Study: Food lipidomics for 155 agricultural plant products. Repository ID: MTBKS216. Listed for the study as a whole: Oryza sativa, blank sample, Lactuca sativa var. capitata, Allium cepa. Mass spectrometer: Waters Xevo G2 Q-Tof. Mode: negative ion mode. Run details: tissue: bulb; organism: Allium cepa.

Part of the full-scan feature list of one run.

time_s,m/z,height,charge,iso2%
328,322.721,3.5e2,-,-
328,125.032,3.1e2,-,-
328,890.691,2.6e2,-,-
328,692.446,2.2e2,-,-
328,804.568,2.2e2,-,-
328,322.713,5.8e2,-,-
328,857.595,3.4e2,-,-
328,894.655,2.2e2,-,-
329,199.806,4.7e2,-,-
329,791.405,3.7e2,-,-
329,123.056,2.3e2,-,-
329,871.669,2.9e2,-,-
329,887.650,3.9e2,-,-
329,919.684,2.7e2,-,-
329,846.601,1.9e2,-,-
330,195.806,6.7e2,-,-
330,320.713,3.4e2,-,-
330,692.437,3.5e2,-,-
330,903.687,4.4e2,-,-
330,219.845,5.4e2,-,-
330,902.689,4.7e2,-,-
330,694.445,3.7e2,-,-
330,324.711,1.9e2,-,-
331,672.464,5.5e2,-,-
331,221.842,4.2e2,-,-
331,892.664,3.6e2,-,-
331,221.837,6.2e2,-,-
331,883.552,1.8e2,-,-
331,938.548,4.6e2,-,-
331,123.055,2.8e2,-,-
331,919.664,2.6e2,-,-
331,1002.737,2.2e2,-,-
332,160.843,2.9e2,-,-
332,899.544,2.4e2,-,-
332,942.572,3.1e2,-,-
332,898.532,1.9e2,-,-
332,153.870,1.8e2,-,-
332,543.440,5.1e2,-,-
332,866.588,4.8e2,-,-
332,106.043,4.0e2,-,-
332,219.840,2.9e2,-,-
332,134.038,2.0e2,-,-
332,771.588,1.9e2,-,-
333,896.566,5.0e2,1,-
333,828.574,2.0e2,-,-
333,324.718,1.9e2,-,-
333,107.024,1.8e2,-,-
333,182.838,1.9e2,-,-
333,195.802,3.3e2,-,-
334,531.443,4.7e2,-,-
334,1000.717,2.1e2,-,-
334,937.538,3.8e2,-,-
334,695.475,3.9e2,-,-
334,868.610,3.4e2,-,-
334,697.492,2.8e2,-,-
334,828.572,2.4e2,-,-
335,219.844,6.3e2,-,-
335,701.611,3.9e2,-,-
335,255.823,4.4e2,-,-
335,221.847,3.8e2,-,-
335,320.718,4.5e2,-,-
335,124.050,2.5e2,-,-
335,939.550,2.0e2,-,-
335,684.608,6.0e2,1,-
335,288.751,5.9e2,-,-
335,940.545,3.4e2,-,-
335,148.052,2.1e2,-,-
335,791.409,1.9e2,-,-
336,702.607,1.9e2,-,-
336,142.882,3.7e2,-,-
336,627.562,3.1e2,-,-
336,159.974,3.1e2,-,-
336,322.713,4.8e2,-,-
337,654.581,5.2e2,1,-
337,144.882,4.0e2,-,-
337,676.574,2.0e2,-,-
337,896.579,2.0e2,-,-
337,674.582,5.0e2,-,-
337,692.439,4.1e2,-,-
337,110.033,3.1e2,-,-
337,139.052,2.3e2,-,-
337,855.630,6.6e2,-,-
337,485.289,4.7e2,-,-
337,221.843,3.3e2,-,-
337,786.582,2.3e2,-,-
337,695.465,5.3e2,-,-
337,322.718,4.4e2,-,-
338,672.463,4.6e2,1,-
338,694.452,3.8e2,-,-
338,159.978,3.3e2,-,-
338,769.388,3.3e2,-,-
338,101.933,2.1e2,-,-
338,881.653,5.9e2,-,-
339,868.616,4.8e2,-,-
339,199.808,3.0e2,-,-
339,320.714,4.5e2,-,-
339,162.841,1.9e2,-,-
339,697.494,3.0e2,-,-
339,261.894,2.7e2,-,-
339,846.604,2.7e2,-,-
